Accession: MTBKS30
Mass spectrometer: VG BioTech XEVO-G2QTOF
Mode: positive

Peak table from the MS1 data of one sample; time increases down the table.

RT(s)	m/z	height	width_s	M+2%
751	171.149	5.1e2	3	-
751	367.189	6.2e2	1	-
751	335.192	4.3e2	1	-
752	557.096	8.3e2	3	-
752	349.182	5.4e2	2	-
753	254.153	4.4e2	3	-
753	558.088	4.3e2	1	30
753	349.177	4.8e2	4	-
754	153.138	1.1e3	6	-
755	146.980	8.9e2	5	-
755	335.197	5.5e2	1	-
755	130.159	8.1e2	3	-
755	236.142	5.9e2	1	-
756	254.153	6.0e2	3	-
756	225.166	4.8e2	2	-
756	234.960	4.7e2	2	-
756	202.180	4.4e2	7	-
757	351.195	4.4e2	2	-
757	171.149	5.5e2	1	-
757	254.151	5.0e2	0	-
757	225.168	5.5e2	1	-
757	171.151	5.4e2	1	-
758	104.107	1.4e3	6	-
758	289.143	5.4e2	5	-
758	335.196	4.9e2	4	-
758	143.126	4.6e2	5	-
758	349.180	4.6e2	2	-
758	245.112	5.5e2	0	-
759	254.154	5.5e2	4	-
759	289.141	5.5e2	3	-
759	245.115	7.6e2	1	-
760	234.967	5.6e2	1	-
760	236.960	4.8e2	1	-
761	236.962	4.9e2	2	-
762	236.145	4.3e2	1	-
762	234.964	5.6e2	5	-
763	153.139	4.5e2	4	-
763	171.146	4.9e2	1	-
763	236.142	4.7e2	1	-
764	236.965	5.1e2	1	-
764	171.150	4.7e2	1	-
764	104.108	7.3e2	1	-
764	289.140	6.0e2	4	-
765	351.192	4.7e2	2	-
765	245.114	8.3e2	4	-
765	236.963	6.1e2	2	-
765	171.147	5.4e2	2	-
765	367.184	4.5e2	1	-
766	335.199	5.1e2	3	-
766	234.964	5.6e2	1	-
766	349.180	4.4e2	1	-
766	124.086	1.0e3	1	-
766	169.047	7.1e2	1	-
766	284.911	1.4e3	1	-
766	391.050	6.4e2	0	-
766	633.138	5.7e2	0	-
766	409.176	4.7e2	1	-
766	354.932	1.3e3	1	-
766	110.008	1.2e3	1	-
766	144.987	9.8e2	0	-
766	392.041	8.4e2	1	-
766	543.136	7.4e2	1	-
766	158.117	6.4e2	1	-
766	250.130	4.8e2	1	-
766	649.118	4.6e2	0	-
766	172.985	4.5e2	1	-
766	265.154	4.2e2	1	-
767	125.971	9.9e2	1	-
767	335.081	9.6e2	1	-
767	249.123	9.1e2	1	-
767	99.968	8.8e2	0	-
767	114.017	8.7e2	0	-
767	190.979	8.0e2	1	-
767	94.546	7.9e2	0	-
767	137.964	7.7e2	2	-
767	485.106	7.5e2	1	-
767	121.065	6.5e2	1	-
767	633.122	5.8e2	1	-
767	382.926	5.6e2	2	-
767	118.086	5.6e2	1	-
767	455.121	5.2e2	1	-
767	351.073	5.0e2	1	-
767	415.096	4.9e2	1	-
767	132.139	4.8e2	1	-
767	393.065	4.8e2	0	-
767	95.044	4.3e2	1	-
767	425.156	1.2e3	1	-
767	411.100	9.4e2	1	-
767	335.068	8.4e2	1	-
767	337.097	8.3e2	1	-
767	445.059	6.9e2	1	-
767	200.128	6.8e2	1	-
767	190.977	6.2e2	1	-
767	124.088	5.6e2	1	-
767	393.049	5.4e2	1	-
767	383.067	5.3e2	1	-
767	138.054	5.1e2	1	-
767	116.071	4.6e2	1	-
767	313.906	9.9e2	2	-
767	648.222	9.4e2	1	-
